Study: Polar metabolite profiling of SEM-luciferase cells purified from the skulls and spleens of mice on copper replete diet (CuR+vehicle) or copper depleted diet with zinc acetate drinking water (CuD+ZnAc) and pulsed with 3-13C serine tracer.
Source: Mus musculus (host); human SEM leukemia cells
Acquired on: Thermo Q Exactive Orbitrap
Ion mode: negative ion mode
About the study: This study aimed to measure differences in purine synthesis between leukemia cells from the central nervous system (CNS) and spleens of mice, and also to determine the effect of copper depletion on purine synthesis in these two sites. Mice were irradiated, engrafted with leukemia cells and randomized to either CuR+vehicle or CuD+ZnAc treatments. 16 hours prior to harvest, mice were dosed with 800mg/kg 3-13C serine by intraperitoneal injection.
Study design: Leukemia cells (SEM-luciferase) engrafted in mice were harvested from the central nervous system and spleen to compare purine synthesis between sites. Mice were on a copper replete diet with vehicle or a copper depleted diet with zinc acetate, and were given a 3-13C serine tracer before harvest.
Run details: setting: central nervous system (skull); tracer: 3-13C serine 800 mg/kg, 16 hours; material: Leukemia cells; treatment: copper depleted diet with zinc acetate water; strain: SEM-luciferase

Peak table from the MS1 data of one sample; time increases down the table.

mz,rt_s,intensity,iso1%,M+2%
259.971,586,3.9e6,-,-
618.008,586,2.3e6,-,-
80.965,586,2.1e6,-,-
476.986,586,1.7e6,-,-
857.008,586,1.3e6,-,-
379.034,586,8.9e5,-,-
498.968,586,6.7e5,-,-
521.060,586,4.8e5,-,-
276.988,586,3.7e5,-,-
131.083,586,2.1e5,-,-
422.028,587,2.8e6,-,-
715.986,587,2.7e6,12,-
288.997,587,2.5e6,9,-
424.043,587,1.6e6,-,-
304.992,587,1.2e6,-,-
307.008,587,1.0e6,-,-
201.052,587,5.6e5,-,-
185.010,587,5.2e5,-,-
421.056,587,5.0e5,-,-
737.967,587,4.5e5,-,-
426.939,587,4.0e5,-,-
639.988,587,3.7e5,-,-
275.945,587,3.5e5,-,-
393.038,587,2.9e5,-,-
574.964,589,2.3e6,-,-
357.949,589,2.2e6,-,-
813.964,589,1.6e6,-,-
229.013,589,1.2e6,-,-
954.983,589,8.2e5,-,-
378.014,589,4.4e5,-,-
326.975,589,3.8e5,-,-
447.024,589,3.8e5,-,-
326.990,589,2.5e5,-,-
672.942,590,2.4e6,-,-
911.940,590,6.0e5,-,-
519.033,590,4.1e5,-,-
437.036,590,2.6e5,-,-
200.021,590,2.4e5,-,-
260.993,590,2.4e5,-,-
193.015,590,1.5e5,-,-
433.944,591,2.6e6,-,-
531.921,591,1.8e6,-,-
132.947,591,1.1e6,-,-
463.065,591,1.0e6,-,-
770.922,591,9.7e5,-,-
149.046,591,3.1e5,-,-
277.944,592,2.5e6,-,-
198.918,592,1.6e6,-,-
412.884,592,1.3e6,-,-
196.951,592,9.1e5,-,-
390.902,592,8.1e5,-,-
178.941,592,6.5e5,-,-
694.925,592,6.0e5,-,-
629.900,592,5.8e5,-,-
475.991,592,5.3e5,-,-
524.000,592,4.8e5,-,-
334.881,592,4.0e5,-,-
134.944,592,3.2e5,-,-
578.961,592,2.8e5,-,-
276.085,592,2.8e5,-,-
421.008,592,2.7e5,-,-
377.924,592,2.1e5,-,-
327.181,592,2.0e5,-,-
158.926,593,3.3e6,-,-
174.947,593,1.8e6,-,-
280.037,593,1.5e6,-,-
103.004,593,1.4e6,-,-
98.974,593,1.3e6,-,-
273.002,593,1.1e6,-,-
118.952,593,9.5e5,-,-
455.926,593,9.3e5,-,-
270.987,593,8.8e5,-,-
518.000,593,5.5e5,-,-
254.914,593,4.7e5,-,-
197.999,593,4.0e5,-,-
216.016,593,3.7e5,-,-
219.063,593,3.7e5,-,-
366.069,593,3.4e5,-,-
246.074,593,3.4e5,-,-
183.013,593,3.3e5,-,-
207.030,593,2.7e5,-,-
294.929,593,2.7e5,-,-
792.902,593,2.4e5,-,-
247.047,593,2.3e5,-,-
409.147,593,2.2e5,-,-
167.035,593,2.1e5,-,-
314.906,594,3.2e6,-,-
492.944,594,3.1e6,21,12
112.988,594,1.4e6,-,-
197.996,594,9.0e5,-,-
175.033,594,5.7e5,-,-
396.972,594,4.6e5,-,-
596.946,594,3.4e5,-,-
370.980,594,3.0e5,-,-
197.973,594,3.0e5,-,-
245.007,594,2.9e5,-,-
565.050,594,2.5e5,-,-
214.985,594,2.2e5,-,-
197.979,595,9.7e5,-,-
261.110,595,8.6e5,-,-
421.041,595,3.5e5,-,-
357.001,595,3.5e5,-,-
303.096,595,3.2e5,-,-
236.903,595,3.1e5,-,-
504.059,595,2.5e5,-,-
226.013,595,2.0e5,-,-
392.017,597,4.6e5,-,-
431.037,597,3.6e5,-,-
304.984,597,2.3e5,-,-
133.008,598,8.6e5,-,-
376.022,598,5.5e5,-,-
83.025,598,4.3e5,-,-
86.025,598,3.8e5,-,-
651.882,598,3.4e5,-,-
291.084,598,2.2e5,-,-
377.018,599,2.5e6,-,-
277.034,599,2.2e6,-,-
393.013,599,1.7e6,19,-
259.023,599,1.6e6,-,-
395.029,599,1.1e6,-,-
361.022,599,7.8e5,-,-
177.005,599,7.5e5,-,-
337.042,599,5.9e5,-,-
374.043,599,3.8e5,-,-
423.079,599,3.2e5,-,-
314.994,599,2.9e5,-,-
294.180,599,2.6e5,-,-
425.026,599,2.1e5,-,-
198.018,599,2.0e5,-,-
133.009,600,2.1e6,-,-
125.025,600,8.4e5,-,-
318.016,600,8.2e5,-,-
141.020,600,7.1e5,-,-
179.048,600,5.2e5,-,-
179.065,600,4.1e5,-,-
153.020,600,3.1e5,-,-
226.182,600,2.7e5,-,-
265.149,600,2.5e5,-,-
319.013,601,3.7e6,12,-
299.016,601,1.1e6,-,-
239.078,601,9.5e5,-,-
169.015,601,4.4e5,-,-
342.059,601,3.1e5,-,-
281.250,601,2.8e5,-,-
229.036,601,2.4e5,-,-
71.014,602,2.1e6,-,-
222.063,602,1.3e6,-,-
133.056,602,7.3e5,-,-
215.033,602,6.5e5,-,-
351.028,602,5.1e5,-,-
201.039,602,4.7e5,-,-
136.963,602,4.2e5,-,-
217.031,602,3.0e5,-,-
247.027,602,2.9e5,-,-
332.032,603,2.4e6,-,-
401.017,603,1.4e6,-,-
320.076,603,7.2e5,-,-
230.992,603,6.2e5,-,-
225.062,603,6.1e5,-,-
336.063,603,4.2e5,-,-
407.085,603,3.8e5,-,-
119.017,603,2.8e5,-,-
365.055,603,2.5e5,-,-
298.025,603,2.4e5,-,-
221.061,605,3.1e6,-,-
309.047,605,1.0e6,-,-
172.002,605,3.8e5,-,-
170.010,605,3.5e5,-,-
154.051,605,3.1e5,-,-
463.075,605,2.6e5,-,-
395.066,605,2.5e5,-,-
235.047,605,2.5e5,-,-
137.028,605,2.1e5,-,-
307.032,606,1.4e6,-,-
252.974,606,9.6e5,-,-
308.993,606,8.3e5,-,-
159.011,606,5.7e5,-,-
321.065,606,4.6e5,-,-
171.030,606,2.7e5,-,-
177.020,606,2.2e5,-,-
325.043,606,2.1e5,-,-
315.018,607,1.6e6,20,-
303.037,607,1.6e6,26,82
350.043,607,1.1e6,-,-
465.071,607,5.0e5,-,-
373.024,607,4.4e5,-,-
327.181,607,3.4e5,-,-
163.062,607,3.3e5,-,-
662.992,607,3.3e5,-,-
481.065,607,2.6e5,-,-
170.994,608,2.7e6,-,-
316.037,608,1.4e6,-,-
543.032,608,1.2e6,-,-
259.047,608,5.7e5,-,-
133.057,608,5.6e5,-,-
222.024,608,5.0e5,-,-
153.991,608,4.8e5,-,-
314.021,608,3.9e5,-,-
162.049,608,3.6e5,-,-
133.002,608,3.0e5,-,-
133.030,608,2.8e5,-,-
738.987,608,2.8e5,-,-
187.025,608,2.6e5,-,-
407.065,608,2.4e5,-,-
461.059,609,7.9e5,-,-
198.005,609,4.6e5,-,-
684.054,609,3.5e5,-,-
782.031,609,3.1e5,-,-
301.021,609,2.9e5,-,-
523.077,609,2.5e5,-,-
313.166,609,2.4e5,-,-
104.036,609,2.1e5,-,-
167.989,609,1.8e5,-,-
154.004,610,4.2e5,-,-
195.030,610,4.2e5,-,-
641.011,610,3.1e5,-,-
269.213,610,2.8e5,-,-
263.041,610,2.5e5,-,-
155.000,612,2.9e6,-,-
565.015,612,6.4e5,-,-
343.008,612,6.0e5,-,-
380.066,612,5.1e5,-,-
891.119,612,4.0e5,-,-
213.041,612,3.6e5,-,-
866.130,612,2.4e5,-,-
321.028,612,2.2e5,-,-
168.044,612,2.2e5,-,-
308.035,612,1.9e5,-,-
291.037,612,1.9e5,-,-
608.055,612,1.8e5,-,-
91.040,612,1.8e5,-,-
298.157,612,1.5e5,-,-
323.063,613,3.2e6,15,-
365.038,613,2.4e6,13,-
564.966,613,6.9e5,-,-
382.552,613,6.7e5,-,-
629.139,613,6.4e5,-,-
568.983,613,3.7e5,-,-
293.052,613,3.2e5,-,-
391.090,613,2.7e5,-,-
273.026,613,2.3e5,-,-
168.031,613,2.1e5,-,-
337.332,613,2.0e5,-,-
241.218,613,1.7e5,-,-
348.027,614,3.8e6,-,-
467.037,614,1.0e6,-,-
197.997,614,8.8e5,-,-
257.031,614,5.7e5,-,-
277.038,614,4.3e5,-,-
380.052,614,3.1e5,-,-
493.067,614,2.6e5,-,-
366.069,614,2.6e5,-,-
511.075,614,2.3e5,-,-
225.041,614,2.2e5,-,-
461.904,614,1.7e5,-,-
386.017,615,8.8e5,-,-
389.018,615,7.7e5,-,-
477.071,615,7.3e5,-,-
130.040,615,2.6e5,-,-
467.086,615,2.3e5,-,-
378.017,615,2.2e5,-,-
205.000,615,1.5e5,-,-
80.965,616,2.0e6,-,-
453.090,616,3.1e5,-,-
388.022,616,2.5e5,-,-
187.062,616,2.2e5,-,-
393.013,617,1.4e6,-,-
88.988,617,1.3e6,-,-
135.024,617,7.7e5,-,-
203.068,617,4.3e5,-,-
82.030,617,1.7e5,-,-
287.924,617,1.5e5,-,-
197.978,618,1.3e6,-,-
326.975,618,6.4e5,-,-
247.047,618,4.1e5,-,-
653.079,618,3.7e5,-,-
365.085,618,3.3e5,-,-
198.062,618,3.1e5,-,-
218.039,618,2.8e5,-,-
229.977,618,2.6e5,-,-
229.013,618,2.1e5,-,-
289.034,620,1.3e6,-,-
226.997,620,2.7e5,-,-
228.997,621,1.9e6,-,-
423.054,621,6.8e5,-,-
171.140,621,2.3e5,-,-
952.055,621,2.0e5,-,-
422.788,621,2.0e5,-,-
148.994,621,1.7e5,-,-
370.017,621,1.3e5,-,-
88.988,622,1.7e6,-,-
135.037,622,6.5e5,-,-
134.988,622,4.2e5,-,-
285.050,623,1.9e6,-,-
217.036,623,1.8e6,-,-
535.039,623,1.2e6,25,-
154.015,623,1.1e6,-,-
279.054,623,9.3e5,-,-
319.045,623,6.9e5,-,-
249.062,623,3.9e5,-,-
306.053,623,3.6e5,-,-
105.758,623,2.4e5,-,-
172.026,623,2.1e5,-,-
451.074,623,1.8e5,-,-
155.000,624,3.4e6,-,-
415.038,624,1.8e6,16,-
72.993,624,1.1e6,-,-
307.049,624,9.2e5,-,-
157.012,624,9.1e5,-,-
437.020,624,7.2e5,-,-
689.060,624,4.4e5,-,-
310.989,624,2.6e5,-,-
237.125,624,2.3e5,-,-
189.041,624,2.2e5,-,-
166.052,624,2.0e5,-,-
182.046,624,1.3e5,-,-
346.057,625,2.3e6,-,-
158.926,625,1.3e6,-,-
735.997,625,8.3e5,27,-
392.905,625,6.2e5,-,-
568.058,625,4.2e5,-,-
570.967,625,4.1e5,-,-
587.981,625,3.5e5,-,-
158.922,625,3.2e5,-,-
197.912,625,2.9e5,-,-
438.984,625,2.9e5,-,-
744.988,625,2.8e5,-,-
143.108,625,2.8e5,-,-
89.006,625,2.4e5,-,-
457.997,625,2.4e5,-,-
261.026,625,2.2e5,-,-
527.958,627,3.0e6,36,28
252.491,627,2.1e6,-,-
264.474,627,8.3e5,-,-
284.979,627,7.9e5,-,-
933.023,627,2.9e5,-,-
505.684,627,2.6e5,-,-
161.027,627,2.0e5,-,-
209.057,627,1.5e5,-,-
516.975,628,2.1e6,39,-
603.968,628,1.7e6,22,-
483.045,628,5.4e5,-,-
532.449,628,4.5e5,-,-
546.504,628,4.2e5,60,-
184.002,628,3.4e5,-,-
311.063,628,2.7e5,-,-
267.015,628,2.4e5,-,-
281.464,628,2.3e5,-,-
407.989,628,1.7e5,-,-
135.026,629,1.3e6,-,-
533.207,629,6.8e5,-,-
126.500,629,3.6e5,-,-
175.062,629,2.4e5,-,-
603.991,629,2.3e5,-,-
263.977,630,1.7e6,-,-
456.994,630,1.6e6,-,-
135.026,630,8.7e5,-,-
587.033,630,7.9e5,-,-
543.945,630,5.1e5,-,-
365.522,630,5.0e5,-,-
519.192,630,4.8e5,-,-
558.913,630,3.8e5,-,-
135.074,630,3.6e5,-,-
198.064,630,2.6e5,-,-
440.999,630,2.5e5,-,-
130.040,630,2.1e5,-,-
171.103,630,1.8e5,-,-
168.031,630,1.6e5,-,-
304.983,631,1.1e6,-,-
625.952,631,9.1e5,-,-
517.973,631,8.1e5,54,-
189.052,631,7.5e5,-,-
378.038,631,7.3e5,-,-
278.953,631,5.0e5,-,-
522.043,631,4.8e5,-,-
453.022,631,4.7e5,-,-
149.046,631,4.4e5,-,-
96.978,631,4.4e5,-,-
545.969,631,4.3e5,-,-
870.055,631,4.1e5,-,-
226.182,631,3.3e5,-,-
195.030,631,2.7e5,-,-
668.993,631,2.5e5,-,-
269.132,631,2.1e5,-,-
317.053,631,1.6e5,-,-
195.052,632,6.0e5,-,-
283.024,632,5.4e5,-,-
347.061,632,4.6e5,-,-
732.053,632,4.3e5,-,-
252.993,632,4.0e5,-,-
547.223,632,3.5e5,-,-
891.033,632,2.5e5,-,-
297.245,632,2.1e5,-,-
396.043,633,4.5e5,-,-
429.032,633,3.7e5,-,-
130.051,633,3.1e5,-,-
229.036,633,2.7e5,-,-
123.995,633,1.7e5,-,-
337.057,633,1.7e5,-,-
379.034,635,3.0e6,14,-
